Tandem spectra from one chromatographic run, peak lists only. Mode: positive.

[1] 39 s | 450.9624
277.0895;100 357.0176;15 80.9485;10 335.0356;8 177.0011;7

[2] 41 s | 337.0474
277.0896;100 82.9456;16 245.0509;15 247.0662;9 309.0664;8 80.9486;7 261.0457;7 279.0942;7 155.0193;6 203.0404;5 231.0354;5 177.0009;5 221.0513;4 265.0768;4

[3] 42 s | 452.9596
277.0897;100 80.9486;13 359.0157;13 357.0173;13 177.0009;8 335.0361;8 82.9455;7 337.0354;5 279.0922;3

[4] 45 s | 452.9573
277.0895;100 357.0180;23 80.9486;18 359.0158;17 335.0351;16 177.0013;16 82.9455;10 337.0334;8 299.0620;4 207.0134;4 416.9770;4 209.0276;3 170.9694;3 96.9227;3

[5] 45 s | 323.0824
161.0297;100 80.9485;66 231.0352;63 187.0453;60 323.0826;55 155.0190;36 175.0453;32 170.9701;28 133.0348;27 217.0561;19 162.0223;16 173.0298;14 129.0033;10 277.0787;9

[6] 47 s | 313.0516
313.0510;100 283.0403;33 80.9486;30 187.0454;19 150.9997;11 104.9929;7 120.9875;7 175.0457;7 133.0351;5 265.0306;4 82.9456;4 207.0243;4 155.0188;3 88.9981;3

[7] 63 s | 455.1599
275.0722;100 411.1699;96 334.0854;84 185.0984;25 184.0905;19 258.0462;15 242.0925;13 230.0515;9 352.1555;9 202.0563;8 319.0645;4 352.0977;3 260.0483;3

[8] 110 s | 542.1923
184.0904;100 498.2023;79 421.1181;47 185.0980;16 285.0808;12 186.1062;7 343.0864;6 318.1143;6 299.0951;6 287.0956;4 95.0609;4 113.1079;4 362.1034;4 154.1346;3

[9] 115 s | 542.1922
184.0907;100 498.2025;83 421.1179;57 185.0984;17 285.0806;10 343.0877;9 299.0967;7 287.0965;6 186.1069;5 154.1340;5 391.1055;5 113.1076;4 362.1043;4 318.1148;3

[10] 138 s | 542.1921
184.0905;100 498.2021;81 421.1176;44 185.0982;13 410.1856;11 285.0802;9 186.1062;9 343.0854;8 333.1013;7 274.0885;7 299.0948;5 221.0931;5 287.0968;4 194.0514;4

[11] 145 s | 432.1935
345.1246;100 432.1927;47 192.0567;35 165.0094;32 329.1296;32 164.0015;30 191.9966;21 207.0803;17 148.0066;16 358.1568;9 149.0143;9 251.0706;5 373.1207;4 203.1046;4

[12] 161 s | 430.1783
343.1089;100 327.1140;35 185.0983;30 164.0015;29 386.2477;26 165.0096;25 207.0803;21 127.0326;21 191.9965;13 192.0571;13 148.0066;13 430.1768;10 149.0148;9 201.0886;6

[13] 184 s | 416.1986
329.1296;100 192.0568;43 416.1982;34 165.0094;27 164.0016;26 191.9967;13 342.1617;12 313.1349;11 148.0068;11 207.0800;8 149.0146;7 251.0701;6

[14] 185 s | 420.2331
185.0983;100 186.1062;99 230.0960;71 127.0327;56 376.2422;55 420.2317;14 126.0250;6 171.0228;4

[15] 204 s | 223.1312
223.1307;100 163.1119;10 176.9807;8 199.9969;8 167.0705;5 191.0355;3 140.9614;3 191.1555;3

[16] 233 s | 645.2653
645.2641;100 609.2889;89 185.0425;15 359.1324;7 157.0469;7 275.0712;6 523.2141;6 427.1532;6 201.0372;6 184.0349;6 331.1012;5 494.2577;4 259.0767;4

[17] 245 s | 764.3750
581.3090;100 86.0971;27 705.3012;26 764.3741;19 146.9821;10 184.0740;4

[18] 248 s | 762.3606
579.2929;100 86.0970;33 703.2851;30 762.3578;20 184.0740;14 146.9820;6 109.9260;4 406.8167;3

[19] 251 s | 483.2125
447.2353;100 483.2122;42 265.1050;12 184.0737;5 445.2213;5 266.1156;4 206.9321;4 112.1246;4

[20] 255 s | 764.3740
581.3083;100 86.0968;29 705.3048;26 764.3669;23 184.0740;21 472.7446;6 261.7063;5

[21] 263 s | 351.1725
145.1012;100 133.0417;98 183.1169;97 315.1953;94 91.0548;92 351.1732;87 169.1012;85 131.0858;85 117.0702;83 129.0702;81 245.1536;79 157.1013;78 143.0857;76 109.0652;74

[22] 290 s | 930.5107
747.4447;100 86.0970;82 871.4370;30 415.2474;28 930.5073;27 184.0729;22 146.9822;12 399.1785;11 206.1277;10 231.0993;9 581.3059;9 559.3890;7 631.5938;5 357.2007;5

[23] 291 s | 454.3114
410.3202;100 351.2468;72 127.0327;22 185.0985;20 129.0484;13 289.2635;12 184.0740;7 126.0250;7 454.3118;7 128.0408;5 367.2434;4 95.0611;4 323.2519;4

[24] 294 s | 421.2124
385.2356;100 421.2121;35 204.1122;11 299.1623;9 367.2245;7 90.9773;5 80.9487;3

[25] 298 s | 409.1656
409.1663;100 373.1988;54 165.0525;11 217.1197;10 355.1891;9 231.1356;7 371.1832;3

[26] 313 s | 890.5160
184.0734;100 707.4507;82 86.0970;40 831.4398;10 890.5096;9 146.9819;6 125.0004;5 296.0977;5 357.0786;5 95.9998;4

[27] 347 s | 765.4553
765.4547;100 357.2045;15 431.2416;13 339.1946;11 599.3204;7 375.2132;6 413.2309;5 184.0746;5 191.0687;4 167.0692;4 363.9655;3 525.4255;3 95.9942;3 97.0357;3

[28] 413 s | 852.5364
669.4706;100 86.0971;36 793.4628;30 184.0735;19 852.5359;16 146.9818;12

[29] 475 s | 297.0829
283.0312;100 281.0506;60 267.0003;30 232.9302;14 90.9776;12

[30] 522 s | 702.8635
226.9516;100 158.9642;51 90.9772;40 362.9276;15 294.9396;5 430.9144;4

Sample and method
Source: Stachytarpheta cayennensis
Mass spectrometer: Q Exactive
Material: plant
Extract: methanol-water (4:1)
Method: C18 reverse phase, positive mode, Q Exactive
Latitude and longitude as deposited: 21.64 N, 158.07 W
Study: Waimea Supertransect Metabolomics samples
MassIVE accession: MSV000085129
